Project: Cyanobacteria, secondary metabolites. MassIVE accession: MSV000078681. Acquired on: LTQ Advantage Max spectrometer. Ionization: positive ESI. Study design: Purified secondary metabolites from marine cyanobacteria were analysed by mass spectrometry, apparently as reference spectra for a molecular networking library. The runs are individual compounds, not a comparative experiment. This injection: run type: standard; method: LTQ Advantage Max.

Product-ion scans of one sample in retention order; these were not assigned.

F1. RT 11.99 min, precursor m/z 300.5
100.0 ... 11,
138.0 ... 30,
170.1 ... 100,
171.2 ... 6,
186.2 ... 3,
199.0 ... 5,
227.0 ... 34,
228.1 ... 4,
284.4 ... 47,
291.4 ... 13

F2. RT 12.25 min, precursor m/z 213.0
84.8 ... 9,
95.2 ... 18,
96.8 ... 11,
154.2 ... 7,
177.0 ... 30,
185.0 ... 14,
195.1 ... 100,
205.8 ... 9,
209.5 ... 10,
213.0 ... 11

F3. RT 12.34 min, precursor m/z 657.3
214.2 ... 3,
246.1 ... 24,
431.2 ... 31,
625.4 ... 100

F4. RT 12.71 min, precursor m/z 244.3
107.9 ... 4,
150.7 ... 11,
168.8 ... 9,
174.1 ... 10,
185.2 ... 7,
204.1 ... 5,
212.4 ... 13,
216.8 ... 13,
226.2 ... 100,
234.8 ... 13

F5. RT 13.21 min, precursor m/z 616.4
205.1 ... 19,
390.3 ... 33,
584.4 ... 100

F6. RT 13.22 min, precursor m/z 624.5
380.3 ... 59,
381.4 ... 29,
412.4 ... 26,
511.5 ... 56,
512.5 ... 17,
521.4 ... 39,
566.5 ... 100,
567.6 ... 32,
592.5 ... 53,
593.6 ... 21

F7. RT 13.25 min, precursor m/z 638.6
380.3 ... 12,
412.3 ... 7,
521.4 ... 44,
522.5 ... 10,
537.4 ... 4,
539.4 ... 8,
580.4 ... 100,
581.5 ... 26,
595.4 ... 4,
606.5 ... 9

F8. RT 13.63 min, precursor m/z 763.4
320.2 ... 2,
336.2 ... 10,
352.2 ... 28,
519.2 ... 5,
521.4 ... 4,
537.1 ... 44,
599.4 ... 3,
713.4 ... 9,
731.4 ... 100,
745.3 ... 46

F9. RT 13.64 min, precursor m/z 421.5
138.2 ... 16,
320.4 ... 35,
332.8 ... 31,
348.2 ... 24,
357.3 ... 100,
384.9 ... 16,
392.8 ... 15,
393.5 ... 44,
403.8 ... 25,
404.6 ... 38

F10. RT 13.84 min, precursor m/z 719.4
304.2 ... 6,
336.2 ... 100,
458.4 ... 2,
489.2 ... 3,
506.6 ... 4,
507.3 ... 84,
606.3 ... 12,
687.4 ... 79,
701.4 ... 17

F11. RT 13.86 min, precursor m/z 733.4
304.2 ... 7,
336.2 ... 100,
458.4 ... 5,
489.2 ... 4,
507.2 ... 67,
701.5 ... 6,
715.5 ... 29

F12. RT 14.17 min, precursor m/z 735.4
336.3 ... 18,
337.3 ... 15,
521.2 ... 14,
522.3 ... 36,
523.3 ... 4,
701.8 ... 9,
702.5 ... 100,
703.5 ... 17

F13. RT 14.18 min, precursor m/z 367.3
138.0 ... 24,
170.1 ... 100,
185.1 ... 3,
186.2 ... 3,
213.0 ... 33,
284.2 ... 10,
293.1 ... 2,
342.0 ... 8,
351.2 ... 63,
351.8 ... 3

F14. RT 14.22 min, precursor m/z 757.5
607.5 ... 29,
608.5 ... 100,
609.5 ... 22,
610.5 ... 3,
724.5 ... 5

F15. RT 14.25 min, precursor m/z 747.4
304.2 ... 3,
336.2 ... 34,
521.2 ... 43,
599.5 ... 2,
620.2 ... 3,
688.3 ... 3,
715.4 ... 100,
729.5 ... 2

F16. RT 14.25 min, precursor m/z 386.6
303.4 ... 4,
312.2 ... 80,
312.8 ... 32,
313.8 ... 7,
319.9 ... 14,
320.8 ... 100,
322.5 ... 35,
323.2 ... 8,
323.8 ... 17,
332.4 ... 5

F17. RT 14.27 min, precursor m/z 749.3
336.2 ... 24,
337.3 ... 20,
338.3 ... 3,
521.3 ... 17,
522.3 ... 39,
523.3 ... 5,
621.4 ... 2,
715.9 ... 13,
716.5 ... 100,
717.5 ... 22

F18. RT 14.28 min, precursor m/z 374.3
138.0 ... 27,
170.0 ... 100,
186.2 ... 3,
199.1 ... 2,
227.0 ... 31,
291.3 ... 8,
349.0 ... 8,
358.2 ... 46,
359.1 ... 3

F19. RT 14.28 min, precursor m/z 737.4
336.2 ... 6,
337.2 ... 13,
338.2 ... 10,
522.3 ... 11,
523.3 ... 25,
524.2 ... 28,
702.4 ... 7,
703.9 ... 31,
704.5 ... 100,
705.6 ... 11

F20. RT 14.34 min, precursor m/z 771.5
590.6 ... 2,
621.8 ... 51,
622.6 ... 100,
623.5 ... 27,
738.5 ... 5

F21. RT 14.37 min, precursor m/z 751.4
336.2 ... 9,
337.2 ... 15,
338.2 ... 15,
339.2 ... 9,
522.3 ... 10,
523.3 ... 24,
524.2 ... 25,
717.6 ... 14,
718.5 ... 100,
719.4 ... 21

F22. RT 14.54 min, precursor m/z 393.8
319.2 ... 100,
319.9 ... 43,
326.9 ... 3,
327.6 ... 36,
328.7 ... 12,
329.4 ... 11,
330.4 ... 12,
331.1 ... 6,
339.8 ... 3,
377.7 ... 3

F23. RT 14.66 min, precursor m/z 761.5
336.2 ... 21,
350.1 ... 8,
490.3 ... 47,
613.4 ... 62,
614.5 ... 9,
670.4 ... 25,
702.3 ... 100,
703.4 ... 14,
728.6 ... 11,
729.4 ... 14

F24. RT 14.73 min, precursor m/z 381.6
138.1 ... 22,
170.0 ... 100,
171.0 ... 6,
213.7 ... 29,
214.3 ... 5,
241.3 ... 7,
298.2 ... 20,
356.3 ... 8,
365.2 ... 42,
365.9 ... 26

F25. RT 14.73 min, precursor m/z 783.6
621.5 ... 23,
622.5 ... 7,
635.4 ... 8,
652.4 ... 5,
666.4 ... 20,
667.5 ... 8,
724.4 ... 100,
725.5 ... 38,
726.4 ... 13,
751.5 ... 11

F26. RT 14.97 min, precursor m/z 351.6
170.1 ... 39,
224.0 ... 46,
251.2 ... 72,
279.1 ... 41,
282.3 ... 100,
284.3 ... 46,
304.9 ... 38,
333.3 ... 53,
336.2 ... 56,
348.7 ... 42

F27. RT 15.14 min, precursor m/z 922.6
584.3 ... 8,
605.9 ... 8,
785.4 ... 14,
786.3 ... 47,
795.6 ... 10,
815.0 ... 10,
890.6 ... 9,
903.7 ... 100,
904.7 ... 13,
905.7 ... 25

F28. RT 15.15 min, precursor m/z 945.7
525.4 ... 9,
553.3 ... 8,
584.5 ... 8,
625.4 ... 56,
626.5 ... 15,
638.5 ... 8,
697.6 ... 19,
698.6 ... 7,
738.5 ... 100,
739.6 ... 35

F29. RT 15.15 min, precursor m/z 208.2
80.9 ... 6,
106.9 ... 3,
123.1 ... 14,
150.3 ... 5,
151.9 ... 12,
163.2 ... 3,
180.0 ... 100,
190.2 ... 4

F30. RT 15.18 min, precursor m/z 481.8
285.2 ... 9,
300.9 ... 24,
321.4 ... 37,
335.4 ... 15,
341.9 ... 11,
357.2 ... 13,
377.9 ... 100,
379.0 ... 12,
468.0 ... 6,
472.5 ... 8

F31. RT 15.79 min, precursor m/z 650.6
393.2 ... 23,
480.3 ... 21,
481.4 ... 18,
515.2 ... 18,
552.0 ... 22,
574.3 ... 15,
618.3 ... 42,
619.0 ... 26,
619.7 ... 28,
633.4 ... 100

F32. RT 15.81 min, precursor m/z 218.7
130.0 ... 21,
159.3 ... 23,
182.8 ... 17,
190.2 ... 41,
191.1 ... 20,
200.1 ... 20,
201.2 ... 25,
203.2 ... 100,
206.5 ... 66,
213.8 ... 27

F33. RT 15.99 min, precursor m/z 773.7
529.3 ... 30,
561.4 ... 29,
576.4 ... 20,
607.5 ... 29,
608.5 ... 100,
624.5 ... 19,
625.6 ... 59,
660.6 ... 21,
715.5 ... 46,
741.6 ... 38

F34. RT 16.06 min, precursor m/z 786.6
528.4 ... 12,
560.5 ... 10,
589.5 ... 10,
621.5 ... 60,
622.5 ... 20,
669.5 ... 43,
670.6 ... 16,
728.4 ... 100,
729.5 ... 33,
754.6 ... 19

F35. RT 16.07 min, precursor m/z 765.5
321.2 ... 4,
353.2 ... 52,
354.3 ... 12,
538.2 ... 61,
539.3 ... 19,
732.5 ... 100,
733.5 ... 60

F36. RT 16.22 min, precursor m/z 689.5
292.2 ... 29,
477.3 ... 42,
576.3 ... 4,
657.4 ... 100

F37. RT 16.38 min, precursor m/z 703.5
260.2 ... 2,
292.3 ... 38,
477.2 ... 44,
671.5 ... 100

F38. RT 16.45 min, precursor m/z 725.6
499.4 ... 15,
578.5 ... 23,
608.4 ... 60,
609.4 ... 19,
621.5 ... 74,
622.6 ... 22,
666.9 ... 31,
667.5 ... 100,
668.5 ... 54,
693.5 ... 17

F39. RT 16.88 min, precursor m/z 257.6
85.1 ... 3,
86.0 ... 4,
88.0 ... 100,
89.0 ... 42,
101.9 ... 13,
103.1 ... 9,
155.0 ... 2,
186.3 ... 3,
213.2 ... 6,
240.3 ... 4

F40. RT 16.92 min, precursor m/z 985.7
525.4 ... 9,
568.4 ... 8,
584.5 ... 11,
638.5 ... 20,
665.4 ... 59,
666.4 ... 17,
697.5 ... 10,
764.4 ... 7,
778.5 ... 100,
779.5 ... 35

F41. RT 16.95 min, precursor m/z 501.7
271.1 ... 11,
274.1 ... 22,
285.3 ... 26,
300.8 ... 90,
341.5 ... 40,
355.4 ... 16,
397.9 ... 100,
398.9 ... 10,
487.2 ... 27,
488.3 ... 9

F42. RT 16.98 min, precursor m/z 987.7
585.5 ... 8,
639.6 ... 10,
665.5 ... 22,
666.5 ... 50,
667.5 ... 17,
698.6 ... 8,
778.5 ... 29,
779.5 ... 100,
780.5 ... 35,
781.6 ... 8

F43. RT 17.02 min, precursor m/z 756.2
324.1 ... 33,
437.2 ... 100,
607.5 ... 3,
627.8 ... 13,
628.4 ... 63

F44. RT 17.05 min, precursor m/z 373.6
138.1 ... 19,
170.1 ... 100,
171.2 ... 20,
196.8 ... 8,
205.9 ... 14,
224.9 ... 45,
226.0 ... 14,
290.5 ... 15,
299.6 ... 7,
357.5 ... 63

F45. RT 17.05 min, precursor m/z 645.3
208.1 ... 13,
321.1 ... 100,
322.2 ... 29,
324.2 ... 23,
325.2 ... 10,
437.2 ... 34,
438.3 ... 13,
515.2 ... 18,
516.2 ... 20,
517.2 ... 21

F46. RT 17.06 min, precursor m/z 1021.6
684.5 ... 28,
868.5 ... 56,
890.6 ... 47,
894.6 ... 38,
920.6 ... 36,
935.5 ... 100,
936.6 ... 48,
993.5 ... 84,
994.5 ... 57,
1003.6 ... 62

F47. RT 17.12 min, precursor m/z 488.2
323.1 ... 64,
347.5 ... 27,
369.9 ... 25,
379.2 ... 74,
381.9 ... 43,
395.7 ... 22,
417.9 ... 50,
455.6 ... 24,
464.9 ... 55,
470.0 ... 100

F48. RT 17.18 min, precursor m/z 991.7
838.6 ... 52,
860.5 ... 34,
864.5 ... 38,
890.6 ... 32,
905.5 ... 100,
906.5 ... 40,
921.6 ... 32,
963.6 ... 96,
964.7 ... 54,
973.6 ... 68

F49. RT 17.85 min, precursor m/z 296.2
121.0 ... 11,
140.9 ... 6,
156.1 ... 4,
183.2 ... 7,
195.2 ... 5,
243.2 ... 6,
260.7 ... 4,
261.3 ... 13,
278.4 ... 27,
279.3 ... 100

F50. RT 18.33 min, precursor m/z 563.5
236.0 ... 19,
238.2 ... 3,
267.1 ... 3,
274.0 ... 8,
289.1 ... 31,
372.2 ... 6,
404.2 ... 7,
505.2 ... 9,
527.4 ... 100,
528.4 ... 28

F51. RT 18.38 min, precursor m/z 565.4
236.0 ... 19,
274.1 ... 8,
289.1 ... 35,
290.1 ... 7,
372.3 ... 5,
404.1 ... 10,
505.2 ... 12,
527.4 ... 100,
528.4 ... 20,
529.3 ... 20

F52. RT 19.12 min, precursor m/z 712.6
236.3 ... 6,
456.4 ... 26,
474.4 ... 35,
475.5 ... 11,
520.4 ... 5,
638.0 ... 18,
638.8 ... 14,
668.4 ... 100,
669.4 ... 37,
670.3 ... 4

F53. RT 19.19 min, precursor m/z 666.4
191.2 ... 23,
232.0 ... 12,
325.1 ... 40,
457.3 ... 20,
516.2 ... 100,
517.4 ... 24,
592.5 ... 23,
625.2 ... 19,
648.3 ... 71,
649.5 ... 30

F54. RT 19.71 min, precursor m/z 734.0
336.2 ... 7,
521.2 ... 9,
522.3 ... 3,
701.0 ... 16,
701.7 ... 59,
702.6 ... 4,
716.9 ... 28,
717.6 ... 100

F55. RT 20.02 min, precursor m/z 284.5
85.1 ... 4,
88.0 ... 100,
101.9 ... 45,
159.0 ... 5,
185.7 ... 4,
240.3 ... 11,
257.3 ... 4,
266.0 ... 14,
267.2 ... 5,
284.4 ... 6

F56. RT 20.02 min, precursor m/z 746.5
380.4 ... 9,
381.3 ... 11,
423.2 ... 9,
439.5 ... 15,
461.5 ... 12,
520.3 ... 12,
605.5 ... 10,
713.5 ... 66,
714.5 ... 100,
715.6 ... 9
